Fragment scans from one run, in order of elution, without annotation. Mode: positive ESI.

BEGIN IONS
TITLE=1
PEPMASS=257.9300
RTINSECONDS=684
103.071 38
111.082 13
137.115 11
158.041 11
174.864 10
179.046 25
183.183 14
193.139 15
195.110 10
196.974 18
198.233 29
199.084 11
205.260 39
212.103 13
214.869 31
215.977 18
216.959 16
222.228 15
226.179 11
239.061 37
240.225 36
241.195 100
END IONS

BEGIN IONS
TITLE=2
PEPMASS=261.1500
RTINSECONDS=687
98.975 96
188.959 69
201.006 94
229.086 100
235.066 98
END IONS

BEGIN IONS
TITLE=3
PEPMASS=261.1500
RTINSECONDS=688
109.075 9
121.088 13
130.987 21
149.152 11
155.104 12
159.056 12
170.122 6
177.182 16
184.216 32
196.878 5
201.225 22
203.203 42
204.143 8
213.974 9
215.254 55
218.134 6
219.136 37
221.026 14
225.138 26
235.086 6
243.126 100
244.048 21
END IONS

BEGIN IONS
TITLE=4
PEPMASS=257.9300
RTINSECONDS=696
89.066 17
103.122 9
111.057 8
139.017 9
151.116 8
167.151 5
170.935 6
180.994 6
183.180 17
185.115 12
187.091 20
197.225 24
198.004 19
211.028 12
214.130 13
215.080 32
217.051 11
222.114 21
223.279 27
239.134 34
240.217 100
241.231 49
END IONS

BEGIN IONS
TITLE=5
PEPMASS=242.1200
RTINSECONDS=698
80.984 21
97.981 5
116.104 5
126.140 6
127.103 6
128.039 5
136.102 4
150.165 6
155.102 5
156.118 13
170.202 8
171.152 8
172.900 16
182.138 69
183.126 5
184.103 14
196.129 12
200.041 40
200.876 10
223.162 4
224.219 100
225.155 83
END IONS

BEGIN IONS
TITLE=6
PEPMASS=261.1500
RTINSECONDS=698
114.118 59
133.070 53
172.020 60
188.995 57
214.767 58
229.084 100
END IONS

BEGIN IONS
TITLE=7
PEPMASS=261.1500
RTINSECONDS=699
123.114 24
136.846 12
155.051 12
163.130 12
176.870 5
184.201 6
190.113 26
191.210 9
193.172 12
196.922 24
201.178 30
203.027 9
204.156 6
205.188 7
213.117 8
215.221 5
217.119 9
219.260 38
220.837 10
229.094 10
243.098 100
244.224 23
END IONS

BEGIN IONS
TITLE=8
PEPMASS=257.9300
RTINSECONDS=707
100.058 11
102.997 8
156.165 7
172.962 21
174.214 15
183.214 7
186.189 12
195.106 7
196.151 12
197.183 13
198.129 18
201.160 7
212.760 7
214.922 31
215.871 8
222.133 19
223.165 8
230.108 11
239.289 18
240.304 71
241.123 100
249.206 19
END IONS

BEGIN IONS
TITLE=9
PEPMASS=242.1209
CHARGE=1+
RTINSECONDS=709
81.048 14
82.081 6
87.099 7
88.088 5
127.144 11
143.189 6
148.176 7
149.141 5
168.184 5
181.227 8
182.145 95
183.180 5
184.204 20
189.216 14
197.108 15
198.175 5
200.224 22
201.174 8
206.069 6
210.222 6
224.275 100
225.267 83
END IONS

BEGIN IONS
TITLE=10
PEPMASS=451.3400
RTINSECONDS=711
193.148 5
211.187 7
284.985 13
287.291 8
293.216 5
297.266 6
307.234 5
349.409 13
352.295 7
363.186 5
365.883 10
388.337 7
391.251 58
393.440 6
405.488 16
410.027 40
410.773 10
415.308 19
428.102 11
433.353 100
434.350 9
443.164 10
END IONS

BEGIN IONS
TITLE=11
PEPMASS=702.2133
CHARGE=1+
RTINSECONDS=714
97.989 5
149.045 13
150.106 7
193.920 6
200.763 7
208.011 6
223.064 28
267.001 11
281.051 24
285.010 25
299.060 21
337.947 7
341.017 37
355.071 100
359.028 29
429.089 12
631.007 6
650.246 6
658.578 5
END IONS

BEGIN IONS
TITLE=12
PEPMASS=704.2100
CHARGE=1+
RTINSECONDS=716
223.114 15
225.098 14
297.012 19
299.095 11
355.079 33
356.050 15
357.073 24
371.101 31
372.079 22
373.114 37
428.978 51
430.119 29
431.034 100
445.171 33
446.024 46
447.097 86
521.057 14
653.034 9
667.168 9
668.263 33
669.123 79
686.547 13
END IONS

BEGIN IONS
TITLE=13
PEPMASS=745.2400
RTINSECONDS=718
314.311 6
358.177 6
445.222 6
532.286 11
547.162 7
548.384 7
562.596 6
563.378 8
623.467 6
658.215 11
659.763 32
662.903 6
665.135 5
682.393 11
685.151 38
686.542 15
687.374 22
695.989 8
707.294 7
718.651 12
727.457 100
728.579 26
END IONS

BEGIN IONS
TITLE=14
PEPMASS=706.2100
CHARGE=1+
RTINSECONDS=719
298.997 21
300.937 18
343.132 18
356.007 19
357.098 33
371.136 33
373.105 28
430.972 31
432.066 42
433.028 50
446.243 21
447.161 92
448.036 21
449.039 37
620.978 46
646.577 27
648.197 19
670.087 38
671.088 100
687.681 35
688.542 44
689.503 18
END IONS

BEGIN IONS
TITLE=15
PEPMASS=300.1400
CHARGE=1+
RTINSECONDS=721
98.123 7
123.099 11
143.944 3
156.146 6
160.209 8
167.107 2
203.047 3
213.249 15
222.123 2
236.983 6
238.236 6
240.992 15
242.286 4
255.217 10
258.170 24
265.190 15
275.215 5
275.904 3
282.124 86
283.096 100
END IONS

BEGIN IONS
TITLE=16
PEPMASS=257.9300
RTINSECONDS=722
118.891 5
128.077 9
129.014 11
136.980 5
142.118 13
161.083 7
166.917 5
169.105 6
182.148 5
183.181 14
186.003 10
197.158 13
198.123 42
212.180 19
215.014 16
216.091 19
222.128 14
228.115 5
229.103 7
239.098 48
240.235 100
241.020 68
END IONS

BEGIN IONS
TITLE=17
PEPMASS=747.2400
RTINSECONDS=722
120.979 19
129.854 20
133.086 100
184.074 47
225.988 20
232.269 18
267.896 18
321.917 23
340.361 20
357.146 75
405.927 18
441.046 22
462.675 24
615.153 20
662.988 53
END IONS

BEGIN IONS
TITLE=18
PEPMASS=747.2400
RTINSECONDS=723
357.092 47
413.244 14
547.327 43
548.418 11
610.808 16
612.511 11
626.276 9
646.415 16
648.990 28
662.171 41
663.031 33
667.084 16
684.313 19
686.631 40
687.428 28
689.033 14
705.190 8
711.385 11
728.909 65
729.527 100
730.491 60
738.825 16
END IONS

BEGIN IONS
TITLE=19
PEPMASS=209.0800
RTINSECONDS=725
135.114 3
139.147 3
148.932 96
150.043 2
163.130 2
167.013 56
182.208 7
190.930 100
END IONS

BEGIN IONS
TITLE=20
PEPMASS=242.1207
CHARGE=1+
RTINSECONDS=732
81.073 10
106.030 7
142.042 4
156.023 21
158.174 9
167.116 4
169.863 10
171.099 6
179.121 12
182.201 85
183.235 21
184.106 14
186.234 9
196.110 28
198.141 16
200.012 60
201.048 28
206.243 8
214.145 36
223.033 15
224.133 100
225.080 80
END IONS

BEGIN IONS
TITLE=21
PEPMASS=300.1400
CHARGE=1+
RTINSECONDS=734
105.958 3
114.082 3
128.062 24
138.023 9
157.090 8
167.975 11
169.079 6
183.179 14
190.886 6
212.114 4
243.197 5
254.195 34
255.256 19
256.273 4
256.999 7
258.227 31
259.089 8
265.263 30
282.107 80
283.155 100
END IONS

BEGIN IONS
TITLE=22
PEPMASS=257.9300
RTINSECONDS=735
97.127 19
103.030 6
131.018 6
139.105 14
147.110 10
148.961 6
153.093 14
168.084 15
173.176 11
186.106 38
189.202 8
197.142 37
198.212 45
212.260 17
213.113 11
215.081 26
217.072 15
223.045 31
226.259 21
229.105 14
239.299 19
241.139 100
END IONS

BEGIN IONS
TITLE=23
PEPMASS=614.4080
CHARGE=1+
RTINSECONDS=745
227.232 4
371.356 2
415.228 33
483.800 2
493.035 4
529.156 15
551.167 5
554.047 6
554.978 3
557.453 5
573.365 2
576.056 2
578.231 6
579.416 10
584.467 5
585.526 3
596.198 25
597.374 100
END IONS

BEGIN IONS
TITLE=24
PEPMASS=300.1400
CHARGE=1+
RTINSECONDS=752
89.116 3
109.001 3
111.087 7
124.092 3
127.096 10
129.012 5
153.085 2
160.120 6
170.098 5
178.080 7
181.017 5
218.958 5
241.122 2
244.281 12
245.164 9
254.187 15
265.185 7
271.272 4
282.253 32
283.219 100
END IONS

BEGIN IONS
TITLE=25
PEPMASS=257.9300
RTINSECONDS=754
138.119 23
139.066 8
152.184 15
159.071 18
169.180 7
173.124 8
194.185 12
198.050 15
198.926 7
201.060 9
209.109 9
215.179 20
216.138 10
217.029 11
222.175 20
225.011 12
226.198 10
228.132 12
230.070 8
239.190 14
240.267 73
241.116 100
END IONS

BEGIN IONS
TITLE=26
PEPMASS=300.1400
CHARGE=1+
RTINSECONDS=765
80.010 5
81.006 12
99.081 3
108.979 7
125.016 4
130.110 30
167.049 8
168.052 7
183.135 16
194.151 6
203.026 9
213.202 12
215.119 3
225.933 14
242.249 5
245.009 4
256.275 9
258.025 23
266.263 3
283.264 100
END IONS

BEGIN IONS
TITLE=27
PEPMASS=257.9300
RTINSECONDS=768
85.051 7
125.074 6
128.999 13
146.156 6
151.018 7
156.109 9
158.194 6
180.166 19
183.097 11
184.021 4
197.202 12
198.166 6
199.223 5
201.218 14
211.104 6
212.193 44
215.111 34
216.271 6
217.049 9
226.253 9
229.165 15
241.150 100
END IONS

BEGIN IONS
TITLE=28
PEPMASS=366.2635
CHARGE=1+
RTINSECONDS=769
120.862 10
149.085 11
203.902 10
204.941 18
254.947 23
320.295 100
321.299 46
324.851 26
345.760 11
349.343 16
END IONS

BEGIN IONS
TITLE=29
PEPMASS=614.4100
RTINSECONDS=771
341.259 8
357.230 3
415.225 34
465.398 3
482.372 4
521.485 3
529.085 10
529.988 5
551.298 6
553.566 3
554.252 4
556.386 4
570.641 4
572.237 3
573.405 3
579.407 7
584.244 4
585.514 3
596.393 25
597.415 100
598.643 4
606.091 4
END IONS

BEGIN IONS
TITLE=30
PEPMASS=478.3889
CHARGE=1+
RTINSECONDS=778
168.039 14
241.063 15
297.277 11
343.193 9
347.228 11
349.190 22
391.261 23
393.070 24
394.091 9
405.330 21
415.156 8
418.177 29
419.348 19
420.174 15
421.149 8
433.660 12
437.250 12
438.270 7
446.202 13
460.310 100
461.276 85
469.418 8
END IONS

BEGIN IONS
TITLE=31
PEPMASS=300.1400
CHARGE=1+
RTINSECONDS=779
99.032 15
150.031 4
172.117 11
181.158 17
199.207 10
207.824 4
225.273 13
226.286 15
237.127 4
239.180 17
240.134 59
241.075 12
242.053 4
243.862 9
254.312 6
264.044 13
264.990 4
266.157 10
272.175 14
279.220 23
282.334 100
283.307 75
END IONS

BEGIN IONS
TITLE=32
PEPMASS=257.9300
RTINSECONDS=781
123.033 28
141.062 14
142.107 17
147.118 10
156.048 37
165.209 18
196.118 14
197.135 25
198.121 43
199.008 12
201.143 20
202.120 17
210.759 18
213.070 14
214.141 25
215.019 15
216.159 39
217.134 22
223.207 14
226.963 11
240.201 88
241.034 100
END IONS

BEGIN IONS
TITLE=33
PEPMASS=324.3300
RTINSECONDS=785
98.012 5
124.025 4
142.865 4
167.118 6
169.201 8
198.184 4
225.175 5
237.154 5
238.102 4
238.982 4
256.196 7
260.258 10
264.003 22
265.136 13
266.233 9
267.208 5
279.246 100
282.249 12
283.018 5
305.214 4
306.312 66
307.286 17
END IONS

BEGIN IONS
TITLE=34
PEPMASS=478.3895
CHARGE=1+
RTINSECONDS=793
123.083 7
167.943 7
297.215 18
343.045 8
344.284 7
349.209 15
357.127 16
358.075 7
391.237 39
392.924 18
403.313 14
405.251 12
418.178 21
419.170 23
420.348 8
433.418 7
438.019 7
442.527 7
448.956 6
460.183 100
461.313 67
470.397 6
END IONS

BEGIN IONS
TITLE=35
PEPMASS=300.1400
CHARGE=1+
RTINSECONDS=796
90.084 11
102.038 4
112.020 4
152.039 7
195.135 41
200.052 5
223.069 17
226.188 11
232.088 4
236.829 10
240.220 8
245.118 3
257.946 8
264.207 15
272.096 18
283.178 100
END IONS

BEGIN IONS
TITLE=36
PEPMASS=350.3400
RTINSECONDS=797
86.114 12
143.115 5
144.183 6
154.071 2
171.093 100
216.872 2
218.134 95
266.108 2
332.221 9
333.274 3
END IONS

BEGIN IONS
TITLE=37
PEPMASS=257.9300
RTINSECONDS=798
99.977 9
109.019 7
128.917 16
144.944 24
161.980 20
165.101 7
167.121 9
175.033 8
178.231 8
185.133 12
196.912 28
198.123 39
199.173 14
200.119 17
212.264 18
214.949 34
217.153 9
217.937 10
230.261 15
239.226 33
240.219 54
241.201 100
END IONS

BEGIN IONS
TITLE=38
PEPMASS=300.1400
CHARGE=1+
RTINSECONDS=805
99.063 4
121.059 5
152.947 5
156.164 3
164.997 3
170.028 10
197.170 9
202.247 3
206.206 9
222.183 16
223.994 8
240.111 24
241.097 7
242.260 5
242.897 2
245.286 3
258.215 12
270.214 6
279.967 6
282.248 68
283.280 100
284.099 5
END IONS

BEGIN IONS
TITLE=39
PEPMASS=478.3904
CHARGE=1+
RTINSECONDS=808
167.860 10
297.213 9
343.215 5
347.350 7
349.194 5
357.003 8
391.242 29
392.815 8
393.920 6
405.348 10
417.328 6
418.273 15
419.047 25
420.073 13
432.437 5
434.272 5
436.149 9
437.177 8
443.279 9
460.167 100
461.161 35
467.407 9
END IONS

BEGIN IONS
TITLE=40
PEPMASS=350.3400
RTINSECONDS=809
86.091 8
115.058 3
143.077 5
144.072 4
154.040 2
159.031 3
171.048 100
210.156 2
218.104 78
332.325 6
333.247 4
END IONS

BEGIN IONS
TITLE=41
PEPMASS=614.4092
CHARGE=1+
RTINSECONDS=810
177.053 4
221.098 3
227.214 8
341.301 9
358.915 4
415.200 42
422.227 3
493.011 5
529.034 14
530.015 5
551.078 8
554.051 8
555.127 8
556.169 6
572.289 7
573.402 4
578.452 3
579.323 8
584.409 9
585.393 5
596.354 33
597.375 100
END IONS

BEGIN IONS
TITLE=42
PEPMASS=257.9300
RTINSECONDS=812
137.112 15
151.108 12
154.901 28
165.002 14
168.103 17
179.090 12
180.130 14
181.111 20
183.150 29
196.213 12
198.218 10
199.202 25
212.178 20
214.956 22
215.971 44
223.181 21
226.135 18
230.220 31
239.228 61
240.266 84
241.123 100
241.908 11
END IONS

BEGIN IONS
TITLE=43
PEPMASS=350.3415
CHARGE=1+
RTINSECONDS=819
115.066 2
143.004 5
144.003 6
168.104 2
171.009 100
196.140 2
218.037 85
247.232 2
266.078 3
332.251 6
333.174 7
END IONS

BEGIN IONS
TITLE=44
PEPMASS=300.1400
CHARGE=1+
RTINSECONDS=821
120.947 6
162.081 4
186.083 6
188.240 3
212.083 3
213.031 10
215.220 3
223.147 3
236.877 6
239.974 10
242.288 3
245.056 10
254.285 10
257.958 12
264.010 7
265.221 13
270.128 3
272.267 3
281.213 5
282.131 49
283.159 100
291.108 10
END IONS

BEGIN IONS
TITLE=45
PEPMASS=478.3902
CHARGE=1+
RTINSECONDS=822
167.933 6
241.135 6
295.000 5
297.243 6
307.075 6
343.149 5
349.255 6
357.129 10
385.095 5
391.305 15
392.963 12
405.324 8
415.198 9
418.219 10
419.326 16
420.346 11
436.084 5
437.102 10
446.304 6
459.422 7
460.269 100
461.340 46
END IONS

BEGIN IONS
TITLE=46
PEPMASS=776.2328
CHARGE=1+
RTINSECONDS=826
147.066 2
149.045 12
167.056 2
207.034 2
221.085 3
223.063 20
225.043 12
266.999 14
281.051 40
285.010 25
297.083 3
299.061 24
336.412 2
341.018 35
355.070 100
359.029 31
371.099 5
415.037 4
429.088 14
584.500 2
773.400 2
END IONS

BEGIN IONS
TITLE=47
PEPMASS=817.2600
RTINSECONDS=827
195.167 9
264.944 9
296.114 7
341.311 6
385.310 17
459.190 8
487.764 6
491.093 8
653.608 6
681.055 12
697.301 10
732.241 19
745.450 7
754.131 7
755.640 24
756.627 7
757.510 6
758.321 9
781.586 6
798.552 19
799.571 100
800.667 24
END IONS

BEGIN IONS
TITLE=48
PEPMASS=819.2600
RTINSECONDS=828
232.029 8
259.176 10
371.231 29
389.101 6
432.307 36
442.355 18
456.261 20
541.029 9
601.163 19
683.092 22
701.534 6
713.326 5
716.763 27
734.120 12
755.093 18
759.592 54
761.008 36
762.013 14
782.834 6
789.209 59
793.085 17
801.570 100
END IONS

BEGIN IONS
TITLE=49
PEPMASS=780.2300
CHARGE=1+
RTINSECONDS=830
282.072 11
283.093 21
357.106 25
371.325 11
373.234 20
374.230 9
375.085 11
431.057 24
432.068 16
433.113 11
447.153 18
448.096 13
449.081 15
504.275 18
505.114 26
506.099 25
507.067 38
521.163 9
743.456 11
744.484 32
745.131 100
762.450 11
END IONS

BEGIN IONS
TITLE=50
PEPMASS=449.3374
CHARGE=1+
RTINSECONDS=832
85.095 5
265.125 6
309.113 4
324.741 4
353.363 5
365.049 6
367.186 4
369.265 6
385.892 6
389.251 13
390.137 7
391.126 12
404.919 4
408.232 5
413.382 14
421.343 4
430.714 18
431.315 100
432.321 20
433.099 9
440.270 27
441.035 21
END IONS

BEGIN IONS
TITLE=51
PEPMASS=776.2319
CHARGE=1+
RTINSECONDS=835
99.054 5
149.045 11
182.078 6
193.191 5
223.064 24
267.000 11
281.051 32
285.011 28
299.064 25
330.934 8
341.019 32
355.071 100
359.029 29
429.094 11
520.670 6
544.745 8
567.269 6
END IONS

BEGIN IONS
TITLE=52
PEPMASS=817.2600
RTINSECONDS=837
311.187 8
313.308 7
327.275 15
371.205 8
385.396 11
420.755 7
469.315 10
591.335 11
671.412 9
681.101 8
695.839 7
697.410 7
728.755 9
732.415 24
739.549 8
757.277 24
759.337 12
773.070 7
798.439 32
799.561 100
800.633 60
801.617 7
END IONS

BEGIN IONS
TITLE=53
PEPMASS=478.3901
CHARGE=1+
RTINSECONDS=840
99.898 5
164.921 19
167.994 100
205.232 7
216.252 6
222.136 6
265.149 7
279.118 7
279.189 6
343.132 16
357.148 14
358.151 35
359.144 6
428.928 8
451.415 6
END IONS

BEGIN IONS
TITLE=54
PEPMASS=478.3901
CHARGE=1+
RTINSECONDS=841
113.121 7
167.946 8
347.328 5
355.258 5
358.230 10
359.263 5
391.341 18
393.056 13
394.185 5
404.124 7
418.198 14
419.144 14
420.269 12
433.158 12
436.376 8
437.877 9
442.409 8
446.321 7
449.547 6
460.277 100
461.372 37
470.382 6
END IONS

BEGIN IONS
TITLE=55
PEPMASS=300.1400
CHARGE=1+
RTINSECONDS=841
95.039 8
99.087 8
139.106 5
168.074 4
178.033 15
179.162 30
181.157 17
195.111 6
197.218 4
209.948 14
212.212 5
215.138 10
223.090 8
226.269 4
240.240 15
241.086 30
254.259 7
264.144 18
272.169 4
282.253 100
283.274 91
284.765 12
END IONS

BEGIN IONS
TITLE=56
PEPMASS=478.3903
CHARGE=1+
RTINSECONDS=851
168.000 7
324.134 5
343.262 15
355.172 7
357.032 9
358.336 6
391.318 21
392.953 22
404.199 5
406.151 5
415.842 5
418.078 21
419.170 16
420.137 8
421.293 5
424.363 5
433.367 5
434.327 7
442.014 4
443.297 7
460.268 100
461.375 53
END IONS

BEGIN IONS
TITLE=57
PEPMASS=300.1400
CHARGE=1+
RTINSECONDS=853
105.949 2
114.091 15
134.082 3
176.115 4
199.012 6
199.999 7
212.140 3
214.851 11
241.050 6
243.001 5
245.079 13
255.263 6
258.203 12
258.972 4
265.144 10
268.189 7
272.341 3
276.792 3
282.199 63
283.085 100
284.207 2
END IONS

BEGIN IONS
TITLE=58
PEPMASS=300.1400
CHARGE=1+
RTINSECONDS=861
114.084 7
132.899 30
139.071 29
151.112 6
158.812 19
170.939 11
186.008 5
198.028 5
236.920 9
240.108 23
241.951 5
245.106 16
255.204 23
256.176 28
258.202 9
264.197 17
265.184 12
265.986 9
268.175 48
271.986 8
282.172 69
283.106 100
END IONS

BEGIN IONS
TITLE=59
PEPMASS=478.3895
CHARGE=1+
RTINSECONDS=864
168.034 9
293.240 6
341.405 4
349.065 7
357.039 5
385.305 6
391.313 14
393.084 5
397.095 9
403.161 7
405.463 4
415.146 7
418.307 11
419.157 14
420.442 11
433.287 5
436.862 8
442.259 12
443.196 7
460.264 100
461.222 33
469.862 8
END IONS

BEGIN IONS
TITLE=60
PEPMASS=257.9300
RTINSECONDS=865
61.999 8
99.114 9
109.007 13
137.943 8
147.134 14
155.098 9
173.061 22
182.046 6
183.152 16
186.020 8
187.111 13
197.918 35
199.175 8
200.017 7
201.218 9
210.991 13
214.951 30
226.131 6
230.226 22
239.227 39
240.231 79
241.138 100
END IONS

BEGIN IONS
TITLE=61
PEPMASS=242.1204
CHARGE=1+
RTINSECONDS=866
80.992 10
88.021 6
98.099 5
98.948 8
113.985 6
128.079 22
130.123 15
142.108 5
156.190 16
158.117 5
164.103 5
166.069 7
168.960 13
180.959 5
181.994 38
182.976 27
184.110 15
196.146 21
199.163 6
200.100 43
207.261 6
224.180 100
END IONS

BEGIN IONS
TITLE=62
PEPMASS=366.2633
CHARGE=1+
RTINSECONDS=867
88.081 8
164.022 7
212.224 8
240.254 10
254.171 7
279.112 9
280.952 17
282.083 18
288.253 7
303.274 7
306.029 28
307.183 13
308.141 13
309.134 6
320.262 28
321.316 13
322.192 8
330.246 10
331.294 37
338.261 13
348.094 81
349.211 100
END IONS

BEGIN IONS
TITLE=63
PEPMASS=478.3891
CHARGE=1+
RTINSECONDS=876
167.994 7
257.166 7
309.239 7
343.165 9
357.115 10
359.941 7
391.285 18
392.974 12
397.341 7
404.189 7
415.073 11
418.329 17
419.181 14
420.094 7
433.389 19
434.346 8
435.657 6
436.923 17
442.462 12
447.990 6
460.255 100
461.325 45
END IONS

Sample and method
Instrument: LTQ Velos ETD
Method: LC-MS/MS lipidomics, positive mode
Run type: blank
Title: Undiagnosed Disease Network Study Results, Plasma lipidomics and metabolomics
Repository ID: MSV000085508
